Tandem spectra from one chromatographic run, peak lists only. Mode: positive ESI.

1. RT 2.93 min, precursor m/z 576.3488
{"peaks": [[70.0139,8.7],[86.0495,12.9],[110.0298,38.7],[116.0303,15.9],[120.0411,11.3],[147.0423,14.3],[178.1042,16.7],[183.1205,59.9],[211.1195,75.8],[212.1223,10.2],[223.1318,100.0],[224.1343,13.4],[229.1318,15.0],[244.1082,44.9],[245.1104,8.5],[251.1302,78.1],[252.1324,12.5],[263.1203,11.7],[326.1936,39.7],[360.1798,10.9],[461.2817,13.5],[576.3498,20.8]]}

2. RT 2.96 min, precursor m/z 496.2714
{"peaks": [[70.0138,46.9],[86.0491,26.4],[110.0299,12.9],[120.0409,35.9],[129.0648,20.4],[136.0395,15.0],[155.0487,14.5],[156.0441,9.8],[169.1023,17.7],[173.0619,11.9],[183.0478,13.4],[183.1207,100.0],[184.1239,10.1],[197.1015,13.5],[211.1192,23.2],[229.1318,13.6],[238.0974,12.7],[244.1442,10.2],[266.0945,74.0],[286.1589,12.3],[351.1908,70.5],[352.1944,16.5]]}

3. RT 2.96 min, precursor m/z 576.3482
{"peaks": [[70.0141,19.0],[86.0494,28.8],[110.0299,49.0],[116.0303,19.2],[120.0417,27.0],[129.0640,18.2],[147.0417,13.4],[178.1052,18.0],[183.1210,71.2],[211.1190,81.5],[223.1320,100.0],[224.1342,17.2],[229.1315,21.6],[244.1083,46.8],[245.1091,15.6],[251.1302,85.2],[252.1326,15.4],[263.1196,43.1],[326.1938,40.5],[360.1809,37.8],[361.1843,13.4],[576.3477,22.9]]}

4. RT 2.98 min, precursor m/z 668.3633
{"peaks": [[70.0141,5.7],[167.0505,6.1],[183.1205,3.2],[184.0792,11.9],[195.0493,5.5],[201.0969,10.6],[212.0779,56.0],[213.0813,6.2],[229.0960,4.2],[229.1318,100.0],[230.1352,12.7],[244.1082,10.9],[264.1154,3.3],[309.1325,7.1],[326.1571,7.3],[343.1853,9.4],[423.2162,5.4],[440.2437,51.5],[441.2469,13.1]]}

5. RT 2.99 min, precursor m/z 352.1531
{"peaks": [[86.0492,4.0],[103.0111,5.7],[120.0412,100.0],[121.0447,8.9],[130.0276,7.6],[132.0444,3.6],[144.0459,6.2],[146.0256,21.1],[159.0591,9.3],[162.0588,4.1],[170.0298,3.5],[188.0426,73.0],[189.0463,7.9],[205.0714,7.4],[208.0719,3.3]]}

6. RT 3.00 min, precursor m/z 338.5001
{"peaks": [[70.0140,29.5],[84.0337,24.7],[86.0495,13.8],[110.0296,100.0],[111.0320,9.6],[120.0413,43.4],[129.0648,36.3],[130.0479,19.8],[143.0831,10.6],[147.0781,34.7],[155.0602,9.3],[161.0732,7.0],[184.0800,9.4],[217.1083,21.8],[226.1062,11.1],[226.1310,13.4],[240.1076,10.1],[244.1440,81.9],[245.1473,11.5],[248.1299,7.7],[266.1415,18.8],[313.1730,11.0]]}

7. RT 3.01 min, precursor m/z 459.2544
{"peaks": [[70.0138,26.7],[72.0300,4.7],[86.0495,14.9],[98.0154,5.4],[110.0301,11.0],[120.0415,12.1],[126.0165,9.2],[129.0649,7.4],[155.0497,4.5],[169.1028,35.7],[183.1201,5.4],[195.0865,5.1],[197.1015,24.6],[201.0970,8.6],[215.1148,4.1],[217.1097,4.0],[229.0956,4.3],[229.1315,9.2],[263.1197,100.0],[264.1227,15.9],[360.1806,70.6],[361.1837,14.2]]}

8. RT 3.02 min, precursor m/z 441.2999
{"peaks": [[70.0141,21.5],[86.0496,18.7],[110.0301,4.3],[116.0305,11.0],[120.0416,7.8],[126.0168,3.6],[129.0649,5.8],[136.0397,3.7],[183.1206,100.0],[184.1230,11.9],[199.1538,4.3],[211.1191,63.7],[212.1226,7.7],[229.1317,49.2],[230.1352,6.3],[231.1463,5.3],[324.2137,7.5],[326.1933,12.5]]}

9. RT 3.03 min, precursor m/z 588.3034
{"peaks": [[70.0140,16.7],[86.0494,11.9],[120.0416,14.6],[155.0478,8.3],[183.1205,8.7],[197.1022,8.9],[199.0816,29.0],[201.0969,7.9],[211.1183,8.2],[217.1092,37.5],[227.0797,51.3],[229.0948,25.4],[229.1320,10.0],[245.1065,19.2],[247.1085,11.0],[263.1204,28.3],[279.1164,8.5],[344.1690,100.0],[345.1729,19.3],[360.1806,34.4],[491.2470,10.4],[588.3038,9.8]]}

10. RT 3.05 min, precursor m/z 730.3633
{"peaks": [[70.0137,10.2],[86.0493,5.0],[120.0422,4.1],[129.0647,8.0],[147.0786,10.2],[183.1192,4.6],[211.1190,4.0],[217.1092,26.0],[218.1126,4.0],[226.1317,13.2],[244.1088,4.4],[244.1443,100.0],[245.1066,8.3],[245.1472,11.7],[340.1197,20.7],[341.1235,3.9],[391.2236,4.6],[459.1985,5.2],[487.1963,3.5],[488.2813,14.5],[489.2868,4.6],[730.3637,99.6]]}

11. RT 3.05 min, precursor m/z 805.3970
{"peaks": [[120.0410,3.6],[203.0952,4.4],[217.1093,3.3],[226.0949,3.9],[231.0936,8.6],[245.1080,4.9],[323.1566,4.2],[331.1473,14.8],[332.1504,3.0],[378.1752,3.0],[404.1552,4.4],[428.2069,100.0],[429.2100,23.2],[430.2119,3.8],[475.2311,3.1],[575.2822,11.6],[576.2842,3.7],[805.3976,9.8]]}

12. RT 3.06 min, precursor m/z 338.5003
{"peaks": [[70.0140,26.0],[84.0338,20.8],[86.0493,13.0],[110.0296,100.0],[120.0414,43.3],[121.0440,6.9],[129.0643,32.3],[130.0491,23.0],[147.0783,38.4],[155.0583,12.2],[184.0793,6.7],[217.1102,16.5],[226.1046,9.7],[226.1315,12.6],[240.1073,9.8],[244.1445,83.4],[245.1064,10.0],[245.1476,10.8],[248.1308,8.9],[266.1417,15.9],[274.1359,7.8],[313.1726,10.5]]}

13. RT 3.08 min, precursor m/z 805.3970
{"peaks": [[120.0418,4.9],[197.1019,3.9],[203.0950,5.5],[217.1098,4.7],[226.0959,3.9],[229.1319,4.9],[231.0945,7.2],[244.1069,4.0],[245.1068,6.2],[323.1570,5.2],[331.1478,14.1],[332.1484,3.3],[378.1741,4.1],[404.1555,4.4],[428.2066,100.0],[429.2098,20.1],[430.2115,3.4],[475.2310,4.2],[575.2818,12.2],[576.2825,4.6],[803.4050,3.5],[805.3975,9.6]]}

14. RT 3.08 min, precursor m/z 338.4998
{"peaks": [[70.0137,33.6],[84.0331,22.4],[104.0103,6.9],[110.0296,100.0],[120.0411,32.5],[129.0645,39.7],[130.0488,19.9],[147.0781,37.5],[155.0591,10.2],[168.0833,6.9],[184.0801,13.1],[217.1090,22.0],[226.1042,11.8],[226.1318,13.4],[240.1099,10.3],[244.1445,90.0],[245.1073,7.9],[245.1472,14.3],[248.1299,10.4],[249.1150,8.1],[266.1426,19.5],[313.1741,12.9]]}

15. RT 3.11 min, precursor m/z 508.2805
{"peaks": [[70.0137,27.8],[120.0414,34.7],[129.0642,13.8],[136.0393,84.4],[147.0781,19.6],[155.0486,32.5],[183.1203,47.1],[211.1189,25.2],[217.1092,66.3],[226.1316,15.1],[229.1317,28.5],[233.1054,34.1],[244.1442,100.0],[245.1079,28.5],[245.1479,15.0],[252.1137,21.9],[261.1039,33.1],[326.1936,35.5],[337.2107,64.8],[365.2071,41.5],[426.7455,18.0],[508.2806,15.4]]}

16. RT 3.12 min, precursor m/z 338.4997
{"peaks": [[70.0137,21.5],[84.0333,25.0],[86.0491,6.8],[110.0297,100.0],[111.0330,6.4],[120.0412,25.0],[129.0651,28.6],[130.0488,18.7],[147.0784,37.2],[155.0592,10.3],[184.0806,7.1],[217.1091,17.2],[226.1055,12.0],[226.1312,10.5],[240.1062,8.7],[244.1443,79.7],[245.1076,9.1],[245.1474,10.0],[248.1299,8.7],[266.1422,18.8],[274.1362,7.5],[313.1721,9.9]]}

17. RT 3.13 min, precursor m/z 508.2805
{"peaks": [[70.0140,30.3],[86.0487,15.5],[120.0412,41.1],[129.0650,19.2],[136.0395,85.7],[147.0784,18.8],[155.0487,37.2],[183.1205,74.1],[211.1191,54.9],[217.1092,61.4],[226.1313,14.7],[229.1318,46.0],[233.1063,37.3],[244.1439,100.0],[245.1071,30.1],[252.1132,21.8],[261.1045,31.3],[282.1644,23.1],[326.1937,66.8],[337.2109,62.1],[365.2069,41.4],[426.7446,14.8]]}

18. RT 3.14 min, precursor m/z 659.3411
{"peaks": [[70.0137,9.0],[86.0495,9.7],[120.0415,22.9],[129.0649,8.4],[141.0672,21.7],[169.0665,35.9],[183.1199,9.9],[197.1018,8.8],[199.0811,19.6],[217.1110,12.0],[227.0797,38.9],[229.0943,15.1],[229.1320,11.9],[245.1053,12.4],[247.1088,9.5],[263.1202,11.3],[316.1512,13.2],[344.1693,100.0],[345.1728,18.2],[360.1813,13.7],[491.2471,13.4],[659.3424,28.9]]}

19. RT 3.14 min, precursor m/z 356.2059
{"peaks": [[83.9967,27.2],[84.0332,11.8],[86.0494,100.0],[96.0365,23.7],[98.0525,16.2],[110.0297,12.4],[112.0712,19.0],[120.0414,24.9],[129.0289,34.3],[129.0648,15.1],[130.0285,6.0],[132.0652,27.3],[136.0392,13.0],[146.0619,43.2],[147.0651,6.0],[162.0592,14.1],[192.0743,33.1],[195.1217,12.2],[197.1013,75.1],[198.1048,11.4],[257.1666,10.8],[354.2248,11.0]]}

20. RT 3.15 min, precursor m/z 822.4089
{"peaks": [[166.0551,15.2],[169.1025,25.6],[197.1017,34.8],[229.1319,12.3],[235.0862,12.0],[244.1090,13.8],[263.1198,59.9],[264.1231,8.4],[326.1574,100.0],[327.1603,20.3],[332.1467,19.2],[341.1705,9.8],[374.1624,10.5],[392.1719,14.5],[397.1997,18.0],[431.2195,10.4],[532.2733,13.2],[560.2693,40.5],[561.2725,16.0],[588.3032,51.2],[589.3050,13.4],[822.4105,15.3]]}

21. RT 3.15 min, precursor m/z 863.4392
{"peaks": [[101.0278,13.5],[120.0410,11.2],[227.0800,39.6],[229.1322,7.5],[233.1427,19.4],[244.1092,8.7],[249.1050,8.7],[261.1405,14.3],[263.1202,12.1],[326.1577,51.3],[327.1599,7.4],[338.1211,7.8],[389.2089,27.5],[390.2108,7.8],[475.2168,100.0],[476.2196,24.4],[585.2704,10.0],[588.3041,9.6],[603.2822,11.9],[604.2708,7.4],[714.3885,12.0],[863.4430,17.4]]}

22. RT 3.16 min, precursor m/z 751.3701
{"peaks": [[70.0140,10.7],[136.0396,17.7],[166.0553,24.2],[169.1029,21.9],[197.1016,28.6],[209.0672,14.6],[233.1062,36.1],[261.1041,58.2],[262.1073,10.5],[263.1199,87.7],[264.1232,14.0],[326.1570,59.4],[327.1602,11.9],[342.1684,9.2],[360.1807,32.3],[374.1609,12.2],[392.1727,13.8],[461.2335,19.0],[489.2302,100.0],[490.2326,29.2],[588.3026,14.0],[751.3707,88.8]]}

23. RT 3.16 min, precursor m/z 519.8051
{"peaks": [[70.0138,20.5],[72.0305,21.0],[86.0497,39.6],[116.0304,46.9],[120.0412,34.0],[129.0642,15.9],[136.0392,11.7],[155.0485,23.6],[185.1363,100.0],[197.1018,11.2],[213.1346,40.2],[217.1084,11.6],[227.1169,14.6],[243.1244,9.5],[255.1131,11.2],[263.1197,46.3],[302.1334,9.1],[342.1890,11.2],[385.2140,12.6],[410.2419,14.3],[517.2623,11.2],[518.2907,9.4]]}

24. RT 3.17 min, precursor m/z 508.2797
{"peaks": [[70.0140,29.7],[86.0495,32.4],[110.0303,19.3],[120.0413,68.1],[129.0649,22.6],[136.0392,91.3],[147.0785,22.2],[155.0489,34.2],[183.1206,68.0],[211.1189,39.6],[217.1097,54.8],[226.1307,18.6],[229.1319,40.6],[233.1053,25.3],[244.1447,100.0],[245.1073,27.1],[252.1128,19.3],[261.1042,28.5],[282.1647,16.3],[326.1935,40.6],[337.2108,64.9],[365.2083,34.0]]}

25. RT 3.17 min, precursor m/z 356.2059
{"peaks": [[70.0140,8.0],[83.9971,27.2],[84.0333,12.6],[86.0495,100.0],[96.0370,16.7],[98.0526,10.9],[110.0294,15.7],[112.0702,13.3],[120.0415,19.9],[129.0281,18.0],[129.0647,21.3],[132.0653,32.8],[136.0398,16.8],[146.0615,26.6],[162.0600,7.5],[169.1030,8.4],[192.0748,28.3],[195.1207,14.3],[197.1017,77.3],[198.1046,11.7],[257.1648,6.4],[354.2303,6.5]]}

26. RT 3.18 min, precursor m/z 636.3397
{"peaks": [[70.0141,9.8],[86.0495,9.9],[116.0304,12.0],[120.0413,22.3],[129.0652,5.1],[136.0396,14.5],[183.1216,6.2],[197.1007,4.9],[211.1187,8.1],[229.1320,3.9],[233.1061,100.0],[233.1425,20.4],[234.1088,15.9],[234.1451,4.3],[261.1039,75.3],[261.1398,19.1],[262.1070,12.3],[262.1436,4.4],[279.1159,22.0],[358.2018,8.3],[376.1763,39.9],[377.1797,8.9]]}

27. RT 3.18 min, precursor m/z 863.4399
{"peaks": [[101.0273,21.4],[120.0410,12.3],[197.1007,14.0],[227.0798,41.0],[229.1315,18.0],[233.1408,17.2],[244.1079,27.1],[244.1431,12.5],[249.1064,10.3],[261.1389,16.0],[263.1192,17.7],[326.1578,47.9],[327.1598,11.5],[389.2092,22.8],[427.2476,14.2],[475.2166,100.0],[476.2203,23.7],[603.2793,13.4],[714.3832,12.2],[860.4465,9.7],[861.4170,13.9],[863.4351,24.8]]}

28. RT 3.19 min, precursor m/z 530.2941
{"peaks": [[70.0138,7.8],[120.0413,6.2],[127.0485,30.6],[155.0485,47.5],[156.0514,3.9],[183.1203,3.6],[217.1091,3.3],[229.1319,100.0],[230.1351,12.8],[274.1363,3.3],[284.1224,6.8],[302.1345,6.4],[376.2132,3.5]]}

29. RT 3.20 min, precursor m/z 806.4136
{"peaks": [[120.0413,7.8],[169.0662,6.4],[217.1093,15.5],[219.1252,7.8],[245.0927,100.0],[246.0958,12.6],[247.1237,11.9],[288.1537,3.9],[296.1438,3.3],[316.1504,8.5],[318.1668,8.0],[392.1739,8.7],[415.2263,6.5],[489.2303,44.4],[490.2333,11.1],[534.3049,5.4],[560.2700,14.6],[561.2735,4.2],[562.2997,9.7],[563.3033,3.6],[806.4137,14.6]]}

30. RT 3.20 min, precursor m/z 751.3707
{"peaks": [[86.0492,13.9],[120.0410,18.7],[136.0396,32.5],[166.0552,25.4],[169.1034,20.8],[197.1021,28.7],[209.0650,16.7],[211.1188,14.8],[215.1138,15.1],[229.1310,35.3],[233.1064,40.6],[244.1068,13.7],[261.1031,55.3],[263.1195,87.8],[326.1579,62.6],[360.1808,38.9],[392.1704,12.9],[461.2359,18.2],[489.2300,100.0],[490.2330,30.7],[588.2990,15.1],[751.3707,81.2]]}

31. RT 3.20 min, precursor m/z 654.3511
{"peaks": [[70.0138,9.7],[86.0497,7.0],[120.0417,6.5],[136.0394,32.0],[155.0491,5.1],[169.1029,5.3],[183.1207,10.6],[197.1013,6.9],[211.1188,11.7],[229.1321,100.0],[230.1355,15.3],[280.1846,9.6],[299.1228,47.4],[300.1262,8.2],[322.1630,9.1],[326.1951,5.1],[327.1205,27.3],[328.1258,6.0],[328.2102,6.0],[330.1894,8.9],[427.2486,47.4],[428.2504,14.3]]}

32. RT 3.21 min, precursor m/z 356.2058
{"peaks": [[70.0135,14.7],[83.9975,24.9],[84.0326,8.1],[86.0496,100.0],[98.0525,12.8],[110.0301,23.6],[112.0706,26.3],[120.0407,21.1],[121.0448,7.2],[129.0296,7.3],[129.0655,25.2],[130.0278,6.1],[132.0664,20.3],[136.0386,10.1],[141.0282,6.4],[146.0615,24.6],[155.0845,6.8],[169.1041,7.2],[192.0740,15.9],[193.0799,6.2],[197.1023,58.3],[199.1177,18.2]]}

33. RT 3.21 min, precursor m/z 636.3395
{"peaks": [[70.0141,14.5],[86.0498,17.6],[116.0313,9.2],[120.0414,25.7],[129.0646,10.0],[136.0394,20.2],[169.1026,9.4],[183.1208,27.1],[211.1190,34.1],[217.1093,9.3],[229.1322,13.0],[233.1060,100.0],[233.1416,19.3],[234.1102,14.6],[244.1444,9.6],[261.1041,64.7],[261.1407,15.8],[262.1062,10.5],[279.1161,22.5],[316.1724,20.5],[326.1937,9.3],[376.1761,36.1]]}

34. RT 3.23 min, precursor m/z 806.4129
{"peaks": [[120.0416,8.1],[169.0663,6.2],[217.1086,13.5],[219.1247,8.0],[229.1323,3.4],[245.0925,100.0],[246.0959,12.1],[247.1230,10.9],[288.1536,3.5],[296.1437,3.5],[316.1508,8.1],[318.1672,8.3],[392.1740,8.2],[415.2260,5.7],[489.2297,36.3],[490.2332,10.6],[534.3041,4.2],[560.2706,12.3],[561.2717,4.3],[562.2999,7.5],[806.4137,10.4]]}

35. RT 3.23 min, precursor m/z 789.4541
{"peaks": [[86.0492,25.2],[120.0417,29.2],[136.0389,49.0],[155.0485,58.0],[183.1200,51.5],[211.1186,32.8],[229.1309,62.8],[240.1487,44.4],[244.1082,24.8],[268.1467,92.6],[292.1124,36.7],[339.2248,33.7],[344.1704,31.9],[351.1893,27.0],[360.1792,29.8],[367.2239,52.7],[441.3006,39.4],[498.3267,52.1],[531.2883,32.7],[559.2866,31.2],[658.3572,53.5],[789.4547,100.0]]}

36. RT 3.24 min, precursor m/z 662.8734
{"peaks": [[86.0497,100.0],[120.0406,40.4],[129.0648,55.7],[132.0654,30.8],[183.1211,33.8],[197.1004,27.1],[211.1186,40.1],[227.0799,25.3],[229.1322,85.5],[242.1632,27.7],[243.1131,35.2],[244.1079,60.1],[245.1656,38.9],[286.1237,28.2],[302.1346,37.5],[326.1932,63.5],[341.1696,65.7],[344.1701,37.7],[360.1806,39.2],[361.1824,34.2],[415.1750,25.5],[661.3654,27.6]]}

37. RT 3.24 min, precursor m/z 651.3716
{"peaks": [[70.0140,17.6],[86.0496,16.8],[120.0417,16.7],[129.0643,9.7],[136.0387,25.1],[183.1201,24.4],[195.0851,10.6],[197.1021,13.8],[211.1192,27.6],[229.1317,72.1],[244.1085,15.1],[263.1194,16.9],[280.1839,24.4],[299.1226,27.6],[308.1817,13.8],[322.1622,22.5],[326.1939,10.7],[327.1205,18.3],[330.1898,29.3],[427.2478,100.0],[428.2505,23.9],[649.3338,9.8]]}

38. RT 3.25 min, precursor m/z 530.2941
{"peaks": [[70.0139,9.1],[120.0414,7.4],[127.0486,32.6],[155.0486,50.2],[156.0518,3.9],[183.1206,3.7],[217.1090,3.6],[229.1320,100.0],[230.1352,12.8],[274.1370,3.3],[284.1219,6.9],[302.1339,5.4],[376.2128,3.2]]}

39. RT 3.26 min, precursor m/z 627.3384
{"peaks": [[86.0495,22.6],[120.0411,17.0],[136.0393,98.7],[185.1364,98.7],[213.1350,100.0],[217.1094,58.5],[229.1321,16.9],[245.1069,36.1],[261.1036,16.9],[270.1012,41.5],[317.6549,22.8],[337.2108,23.7],[360.1797,26.9],[365.2076,22.4],[376.2117,18.9],[439.7235,27.5],[440.2252,15.7],[502.2724,17.9],[521.2604,45.4],[521.7608,28.2],[537.2776,16.8],[624.0339,17.3]]}

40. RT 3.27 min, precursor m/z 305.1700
{"peaks": [[86.0490,3.1],[112.0713,3.5],[120.0411,14.6],[129.0315,3.1],[146.0619,100.0],[147.0648,11.8],[192.0744,54.3],[193.0780,6.8]]}

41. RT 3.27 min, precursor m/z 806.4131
{"peaks": [[120.0407,13.3],[169.0664,7.2],[183.1206,6.5],[211.1188,6.5],[217.1082,16.7],[219.1252,7.7],[229.1301,12.4],[244.1084,7.0],[245.0927,100.0],[246.0957,13.1],[247.1232,11.8],[316.1500,6.7],[318.1656,7.1],[326.1923,8.1],[360.1825,11.7],[392.1742,7.8],[415.2247,8.9],[489.2298,34.5],[490.2323,13.2],[560.2673,12.1],[562.3015,8.5],[806.4171,12.1]]}

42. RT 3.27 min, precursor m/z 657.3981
{"peaks": [[70.0133,5.2],[86.0489,4.1],[120.0410,4.9],[136.0399,3.1],[169.1026,4.9],[171.1181,5.9],[183.1202,9.8],[195.0858,3.1],[197.1019,8.7],[199.1181,15.2],[211.1192,4.9],[229.1311,7.3],[263.1198,40.6],[264.1237,5.7],[286.1584,6.0],[360.1805,100.0],[361.1830,20.8],[362.1891,4.2],[459.2552,4.4]]}

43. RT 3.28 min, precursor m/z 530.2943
{"peaks": [[70.0139,12.1],[86.0498,3.3],[120.0419,8.9],[127.0485,37.9],[155.0486,53.7],[156.0516,5.3],[183.1204,5.0],[217.1082,3.9],[229.1319,100.0],[230.1353,13.4],[284.1226,7.0],[302.1339,5.6],[376.2120,3.8]]}

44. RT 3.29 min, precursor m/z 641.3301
{"peaks": [[70.0137,15.4],[86.0491,7.9],[120.0412,43.1],[136.0395,13.4],[181.0678,11.8],[183.1204,100.0],[184.1234,11.8],[189.0954,8.8],[209.0661,10.9],[211.1187,35.3],[217.1089,13.2],[245.1066,12.8],[286.1587,64.3],[287.1622,12.2],[328.1520,8.1],[330.2040,27.0],[425.2113,14.1],[433.2383,14.6],[453.2064,11.6],[538.3004,20.0],[539.3034,7.1],[566.2951,7.8]]}

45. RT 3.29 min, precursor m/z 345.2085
{"peaks": [[70.0141,24.7],[86.0494,11.6],[110.0297,74.7],[111.0327,5.1],[112.0705,7.4],[116.0304,31.5],[120.0418,6.4],[138.0300,7.6],[166.0294,21.3],[178.1045,19.5],[183.1213,8.2],[211.1200,5.1],[223.1315,71.7],[224.1355,8.6],[229.1312,24.4],[231.0909,5.6],[233.1184,7.0],[234.1016,12.7],[251.1298,100.0],[252.1329,13.2],[261.1150,6.8],[279.1286,6.8]]}

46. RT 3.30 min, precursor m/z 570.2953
{"peaks": [[70.0140,16.3],[86.0492,11.3],[120.0423,7.2],[136.0392,16.1],[156.0449,9.6],[169.1038,8.5],[183.1210,13.0],[185.1364,14.0],[197.1014,8.8],[211.1188,10.2],[213.1352,6.7],[217.1102,13.6],[229.1313,11.5],[245.1077,10.2],[247.0899,7.3],[263.1200,93.8],[264.1229,12.7],[308.1462,6.7],[360.1808,100.0],[361.1839,23.0],[473.2694,18.0],[520.2862,11.5]]}

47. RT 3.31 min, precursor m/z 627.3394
{"peaks": [[70.0139,22.9],[86.0495,41.3],[120.0411,36.4],[136.0399,90.1],[155.0490,32.3],[183.1207,37.8],[185.1367,74.6],[211.1187,30.7],[213.1348,100.0],[217.1092,50.7],[229.1306,53.1],[244.1080,22.2],[245.1085,40.0],[247.0915,28.1],[263.1193,33.1],[270.1018,43.0],[326.1939,32.3],[341.1705,22.7],[360.1808,73.4],[365.2070,27.3],[521.2604,34.8],[624.0323,46.7]]}

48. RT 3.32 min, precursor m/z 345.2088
{"peaks": [[70.0139,29.5],[86.0496,16.2],[110.0297,100.0],[112.0707,9.7],[116.0306,26.3],[120.0421,6.3],[129.0649,6.0],[138.0303,8.5],[146.0617,5.8],[166.0300,17.0],[178.1046,29.2],[183.1199,10.1],[206.1030,6.0],[223.1323,86.9],[224.1349,11.6],[229.1325,32.8],[233.1179,8.2],[234.1019,13.0],[251.1299,96.1],[252.1326,12.9],[261.1146,8.0],[279.1276,6.0]]}

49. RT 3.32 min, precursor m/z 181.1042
{"peaks": [[68.9930,8.7],[95.0158,14.7],[96.0232,18.3],[111.0506,100.0],[112.0536,7.6],[121.0366,5.4],[137.0714,9.2],[138.0786,3.5],[147.0576,7.0],[148.0646,6.0],[151.0903,4.5],[163.0915,9.6],[181.1047,35.6]]}

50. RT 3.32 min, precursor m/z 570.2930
{"peaks": [[70.0138,20.8],[86.0494,9.4],[120.0412,14.0],[126.0164,10.2],[136.0398,10.8],[169.1025,24.3],[183.1211,9.5],[185.1370,9.3],[195.0864,8.7],[197.1017,20.0],[211.1188,8.9],[217.1099,23.3],[229.1318,18.2],[245.1070,14.0],[263.1198,95.1],[264.1234,13.9],[279.1531,9.6],[360.1805,100.0],[361.1841,24.0],[376.2131,19.4],[473.2715,59.3],[474.2743,14.8]]}

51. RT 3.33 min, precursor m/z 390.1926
{"peaks": [[70.0152,4.4],[83.9974,8.0],[84.0337,6.3],[86.0499,27.4],[103.0117,4.1],[110.0297,8.2],[120.0416,100.0],[121.0454,7.0],[129.0639,6.6],[130.0269,4.2],[132.0651,7.4],[136.0389,7.0],[146.0621,5.1],[148.9889,4.9],[166.0552,8.3],[186.0633,6.5],[197.1014,9.2],[231.0900,16.0],[232.0938,3.6],[233.1402,4.7]]}

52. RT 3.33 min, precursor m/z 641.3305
{"peaks": [[70.0135,19.9],[86.0492,13.1],[120.0411,29.4],[136.0394,39.5],[155.0488,8.3],[183.1205,51.9],[184.1227,8.1],[185.1370,23.9],[197.1017,8.3],[211.1186,22.7],[213.1351,20.7],[217.1095,12.1],[229.1313,14.5],[245.1077,12.7],[263.1199,100.0],[264.1226,15.2],[286.1601,30.1],[326.1935,9.7],[330.2032,11.3],[360.1812,9.8],[426.1942,19.8],[538.3006,8.1]]}

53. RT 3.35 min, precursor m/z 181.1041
{"peaks": [[68.9929,12.9],[95.0152,20.5],[96.0241,17.4],[98.9317,3.9],[111.0504,100.0],[112.0534,7.9],[121.0371,3.6],[123.0527,3.3],[136.0258,4.0],[137.0708,11.2],[138.0782,7.1],[147.0578,6.3],[148.0655,6.3],[151.0524,68.7],[151.0886,7.3],[152.0569,5.6],[163.0916,12.3],[166.0787,23.6],[181.1045,48.0]]}

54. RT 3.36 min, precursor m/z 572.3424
{"peaks": [[70.0142,32.8],[86.0493,16.9],[116.0306,23.4],[120.0417,32.6],[129.0648,16.3],[169.1027,39.1],[183.1208,18.1],[187.0795,31.5],[197.1017,41.5],[211.1189,19.7],[217.1092,36.5],[229.1315,18.5],[245.1078,24.5],[263.1199,83.1],[264.1220,15.5],[279.1524,18.6],[360.1801,75.7],[361.1836,16.5],[376.2118,33.9],[459.2158,16.6],[473.2700,100.0],[474.2752,28.8]]}

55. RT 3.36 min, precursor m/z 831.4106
{"peaks": [[101.0270,5.2],[136.0394,9.6],[169.1024,4.3],[229.1149,11.9],[230.0899,4.2],[245.1064,4.4],[249.1388,11.4],[257.1132,12.7],[258.0882,8.8],[277.1360,5.4],[323.1577,7.7],[331.1481,12.7],[358.1853,7.4],[404.1917,11.7],[405.2025,13.8],[428.2069,100.0],[429.2096,24.6],[534.2537,9.1],[575.2810,9.8],[826.4619,11.5],[827.4611,5.2],[831.4169,6.3]]}

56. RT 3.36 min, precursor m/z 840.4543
{"peaks": [[86.0494,8.5],[136.0395,25.1],[147.0421,6.3],[185.1366,23.8],[213.1344,32.0],[217.1098,18.0],[229.1306,8.7],[244.1082,100.0],[245.1092,23.3],[263.1212,6.7],[326.1938,6.3],[360.1783,9.5],[376.2117,9.5],[473.2694,6.3],[530.7708,6.7],[652.3478,6.3],[652.8420,16.0],[653.3414,14.1],[653.8469,5.6],[734.3795,13.9],[734.8781,9.5],[840.4548,14.1]]}

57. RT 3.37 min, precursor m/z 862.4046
{"peaks": [[70.0137,8.1],[120.0407,8.9],[166.0544,10.4],[169.1033,24.7],[197.1024,17.9],[227.0806,8.0],[229.1329,11.8],[244.1075,7.7],[263.1203,100.0],[264.1241,17.1],[326.1568,68.9],[327.1615,11.4],[360.1798,11.1],[372.1454,32.6],[374.1580,8.1],[392.1712,7.6],[443.2203,19.4],[471.2195,26.1],[472.2225,8.4],[588.3041,21.6],[600.2676,20.5],[601.2675,8.4]]}

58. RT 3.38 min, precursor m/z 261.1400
{"peaks": [[86.0490,4.5],[91.0092,4.8],[98.9313,6.6],[103.0111,11.0],[105.0272,9.0],[112.9937,9.6],[114.0021,6.5],[114.0511,6.8],[120.0415,100.0],[121.0448,8.5],[129.0323,3.6],[132.0443,7.8],[146.0618,3.4],[170.0752,5.1],[188.1158,21.1],[216.1140,6.6],[261.1411,3.0]]}

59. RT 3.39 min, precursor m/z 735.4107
{"peaks": [[116.0306,13.3],[120.0414,12.8],[136.0394,34.8],[185.1366,21.8],[213.0981,22.3],[213.1351,36.9],[217.1091,71.9],[218.1132,9.4],[233.1064,11.7],[245.1077,100.0],[246.1105,17.0],[261.1036,23.5],[263.1196,30.6],[360.1808,96.4],[361.1837,22.5],[376.2127,11.9],[388.1763,7.4],[408.1833,18.2],[473.2698,10.0],[523.2528,37.8],[524.2570,12.0],[735.4104,8.9]]}

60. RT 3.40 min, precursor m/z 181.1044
{"peaks": [[68.9921,8.5],[95.0158,14.1],[96.0233,16.5],[111.0506,100.0],[112.0522,6.8],[121.0372,4.9],[137.0708,6.9],[138.0763,3.4],[147.0573,8.4],[148.0649,6.5],[151.0537,28.9],[151.0886,4.0],[152.0960,4.5],[163.0919,13.4],[166.0793,8.2],[181.1047,30.6]]}

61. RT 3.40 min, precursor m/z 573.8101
{"peaks": [[70.0134,16.9],[86.0498,12.3],[110.0301,23.7],[116.0305,87.2],[120.0415,13.8],[169.1028,14.1],[183.1200,15.4],[187.0799,100.0],[197.1029,20.0],[211.1189,22.3],[215.0784,22.6],[223.1331,10.5],[229.1314,27.6],[251.1294,17.2],[263.1194,19.2],[360.1805,14.9],[458.1823,13.5],[461.2778,13.3],[473.2707,36.7],[474.2758,11.6],[494.2316,17.0],[572.3040,77.0]]}

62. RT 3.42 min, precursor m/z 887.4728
{"peaks": [[155.0480,5.3],[183.1198,7.8],[211.1184,8.9],[217.1091,4.8],[229.1322,12.7],[233.1062,7.6],[245.1071,5.3],[252.1145,5.3],[261.1043,7.9],[326.1920,4.9],[337.2108,25.8],[365.2072,37.7],[366.2113,8.3],[383.2200,15.6],[480.2763,48.1],[481.2799,11.7],[505.2413,5.0],[627.3495,15.8],[628.3547,5.6],[772.4045,12.6],[773.4100,6.1],[887.4730,100.0]]}

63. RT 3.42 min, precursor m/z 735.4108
{"peaks": [[116.0312,13.2],[120.0410,16.6],[136.0392,36.0],[183.1195,9.5],[185.1370,21.0],[213.0988,19.6],[213.1349,38.3],[217.1093,73.0],[218.1131,12.4],[229.1319,9.7],[233.1058,10.5],[245.1074,95.7],[246.1111,17.9],[261.1046,21.5],[263.1191,41.6],[360.1805,100.0],[361.1849,21.8],[376.2117,12.0],[408.1842,17.5],[523.2529,35.1],[524.2548,13.2],[735.4083,10.5]]}

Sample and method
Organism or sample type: Paenibacillus peoriae
Acquired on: impact HD
Preparation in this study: Culture extracts by C18 SPE, resuspended in 80% methanol with amitriptyline standard; UltiMate 3000 UPLC, Kinetex C18 column (50x2.1 mm), Maxis Q-TOF, ESI positive, 5-100% acetonitrile gradient.
This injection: extract: methanol; setting: growth temperature 30 C; strain: DSM 8320; medium: DSMZ medium 1
Study: Untargeted LC-MS/MS bacterial exometabolome
